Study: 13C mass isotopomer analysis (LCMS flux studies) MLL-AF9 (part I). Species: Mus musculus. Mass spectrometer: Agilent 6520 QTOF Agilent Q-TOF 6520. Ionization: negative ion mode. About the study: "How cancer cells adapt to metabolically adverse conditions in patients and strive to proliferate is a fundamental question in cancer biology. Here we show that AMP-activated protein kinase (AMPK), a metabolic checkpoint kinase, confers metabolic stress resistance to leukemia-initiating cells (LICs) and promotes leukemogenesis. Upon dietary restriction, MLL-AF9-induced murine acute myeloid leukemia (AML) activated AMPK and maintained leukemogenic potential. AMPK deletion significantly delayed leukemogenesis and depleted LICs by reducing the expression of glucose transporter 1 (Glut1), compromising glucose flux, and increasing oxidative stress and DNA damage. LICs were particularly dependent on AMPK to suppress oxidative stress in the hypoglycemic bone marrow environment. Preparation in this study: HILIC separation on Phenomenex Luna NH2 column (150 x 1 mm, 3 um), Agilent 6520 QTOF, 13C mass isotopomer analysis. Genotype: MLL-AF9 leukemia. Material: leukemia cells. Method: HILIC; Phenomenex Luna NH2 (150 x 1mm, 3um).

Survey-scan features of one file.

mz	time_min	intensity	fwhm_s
691.455	2.88	3.4e3	11
805.506	2.88	2.6e3	10
835.594	2.88	1.9e3	14
790.555	2.88	1.7e3	5
913.570	2.88	1.2e3	6
873.574	2.89	4.5e3	7
541.228	2.89	4.3e3	6
604.461	2.89	4.1e3	12
889.570	2.89	3.7e3	8
915.585	2.89	3.1e3	8
506.324	2.89	3.1e3	21
239.238	2.89	2.0e3	8
474.373	2.89	1.9e3	11
939.582	2.89	1.6e3	11
491.335	2.89	1.2e3	11
901.606	2.91	2.8e3	7
943.615	2.91	2.5e3	9
959.610	2.91	2.4e3	9
931.586	2.91	1.8e3	8
875.592	2.91	1.5e3	11
200.055	2.91	1.5e3	26
517.148	2.91	1.4e3	57
957.599	2.91	1.4e3	7
983.608	2.91	1.2e3	7
196.037	2.93	5.7e3	11
510.232	2.93	5.4e3	13
323.168	2.93	2.6e3	10
140.012	2.93	2.5e3	10
512.229	2.93	2.3e3	13
704.493	2.93	2.2e3	27
516.340	2.93	1.9e3	14
945.630	2.94	4.1e3	10
465.151	2.94	4.1e3	25
490.332	2.94	3.7e3	11
522.275	2.94	3.0e3	9
534.355	2.94	1.7e3	14
605.462	2.94	1.6e3	11
253.217	2.94	1.6e3	15
362.236	2.94	1.5e3	7
955.573	2.94	1.4e3	8
790.570	2.94	1.4e3	14
686.464	2.94	1.4e3	21
905.567	2.94	1.4e3	6
574.446	2.94	1.3e3	14
760.512	2.96	3.6e3	29
834.592	2.96	2.6e3	15
322.165	2.96	2.5e3	6
554.240	2.98	3.3e3	12
787.528	2.98	1.7e3	32
738.477	2.99	3.9e3	39
269.054	2.99	1.9e3	38
309.156	2.99	1.5e3	9
705.489	2.99	1.3e3	9
845.537	3.01	5.8e3	10
730.515	3.01	3.8e3	27
618.476	3.01	3.6e3	14
424.249	3.01	3.4e3	11
209.082	3.01	2.8e3	10
466.155	3.01	1.7e3	13
441.308	3.01	1.7e3	6
564.348	3.01	1.4e3	18
734.513	3.01	1.4e3	12
450.332	3.03	5.0e3	6
355.286	3.03	3.8e3	11
384.259	3.03	1.6e3	9
709.490	3.03	1.5e3	7
369.252	3.04	2.0e3	11
357.288	3.04	1.6e3	9
404.241	3.04	1.5e3	12
371.279	3.04	1.4e3	15
535.347	3.04	1.3e3	10
119.035	3.06	3.5e3	133
731.498	3.06	3.4e3	16
363.211	3.06	2.3e3	7
662.581	3.06	1.3e3	12
249.150	3.08	4.1e3	12
762.492	3.08	3.7e3	37
389.294	3.08	2.6e3	13
508.336	3.08	2.5e3	23
757.511	3.08	2.4e3	21
363.218	3.08	1.9e3	9
330.258	3.08	1.9e3	11
783.532	3.08	1.8e3	48
372.265	3.08	1.6e3	11
860.595	3.08	1.3e3	30
835.581	3.08	1.3e3	27
358.241	3.09	4.8e3	11
368.257	3.09	2.9e3	13
808.537	3.09	2.4e3	27
739.479	3.09	1.8e3	34
408.251	3.09	1.7e3	18
372.260	3.09	1.5e3	9
232.923	3.09	1.3e3	32
370.277	3.11	5.0e3	12
251.095	3.11	4.6e3	11
331.263	3.11	3.6e3	11
406.251	3.11	3.6e3	13
283.109	3.11	1.5e3	8
785.531	3.11	1.3e3	12
342.245	3.13	3.0e3	12
845.624	3.13	2.2e3	7
518.357	3.13	2.2e3	24
335.294	3.13	2.2e3	11
764.501	3.13	2.1e3	37
754.525	3.13	1.9e3	42
328.233	3.14	5.4e3	13
407.347	3.14	3.1e3	7
443.326	3.14	2.3e3	7
825.570	3.14	1.6e3	10
245.057	3.14	1.4e3	9
722.495	3.14	1.2e3	8
378.229	3.14	1.2e3	13
492.344	3.16	4.9e3	21
325.278	3.16	4.6e3	12
364.209	3.16	2.3e3	13
443.321	3.16	2.1e3	20
419.322	3.16	1.7e3	29
588.464	3.16	1.7e3	14
807.537	3.16	1.4e3	10
343.246	3.16	1.3e3	6
367.353	3.16	1.3e3	12
836.564	3.18	2.6e3	59
381.342	3.18	2.3e3	5
295.262	3.18	1.4e3	13
297.275	3.19	4.5e3	8
337.309	3.19	4.4e3	12
407.351	3.19	3.0e3	13
339.207	3.19	2.8e3	12
397.300	3.19	2.4e3	12
353.306	3.19	2.4e3	16
544.375	3.19	2.1e3	15
733.544	3.19	1.8e3	12
493.342	3.19	1.8e3	13
341.218	3.19	1.6e3	14
377.238	3.19	1.5e3	12
416.284	3.19	1.4e3	16
749.502	3.19	1.4e3	11
709.505	3.21	4.5e3	39
834.584	3.21	2.1e3	7
339.318	3.21	1.8e3	12
409.365	3.21	1.8e3	18
809.541	3.21	1.3e3	21
512.335	3.23	2.6e3	13
493.337	3.23	2.4e3	16
409.272	3.23	2.3e3	10
317.222	3.23	1.9e3	14
792.551	3.23	1.9e3	47
569.373	3.23	1.6e3	11
445.335	3.23	1.5e3	10
371.287	3.23	1.4e3	7
480.176	3.23	1.2e3	13
495.348	3.24	4.3e3	12
691.455	3.24	4.0e3	14
689.429	3.24	3.8e3	13
271.223	3.24	2.6e3	9
710.499	3.24	2.2e3	9
419.326	3.24	2.1e3	19
466.161	3.24	2.0e3	25
381.348	3.24	1.6e3	4
673.482	3.24	1.5e3	31
398.302	3.24	1.3e3	17
267.232	3.26	2.9e3	13
791.545	3.26	2.2e3	31
383.351	3.28	4.0e3	15
756.521	3.28	2.5e3	37
386.273	3.28	2.2e3	18
468.319	3.28	2.1e3	8
301.218	3.28	1.9e3	12
665.441	3.28	1.6e3	16
687.420	3.28	1.5e3	18
675.491	3.28	1.2e3	35
736.500	3.29	4.2e3	7
134.047	3.29	3.5e3	21
661.399	3.29	2.5e3	12
259.245	3.29	2.3e3	16
479.174	3.29	2.3e3	25
744.506	3.29	2.3e3	17
692.457	3.29	2.2e3	17
838.556	3.29	1.8e3	43
402.323	3.29	1.8e3	22
775.532	3.29	1.7e3	16
819.623	3.31	2.4e3	22
271.228	3.31	1.7e3	11
261.251	3.31	1.5e3	11
467.320	3.33	4.6e3	10
121.029	3.33	3.2e3	16
257.140	3.33	2.0e3	11
441.275	3.33	1.8e3	13
422.250	3.33	1.4e3	17
601.237	3.33	1.3e3	39
271.148	3.33	1.2e3	13
403.310	3.34	2.9e3	21
710.515	3.34	2.3e3	28
427.323	3.34	1.9e3	12
537.322	3.34	1.3e3	15
239.128	3.36	5.3e3	12
490.321	3.36	2.4e3	17
557.284	3.36	2.1e3	16
703.532	3.36	1.6e3	26
724.483	3.36	1.5e3	22
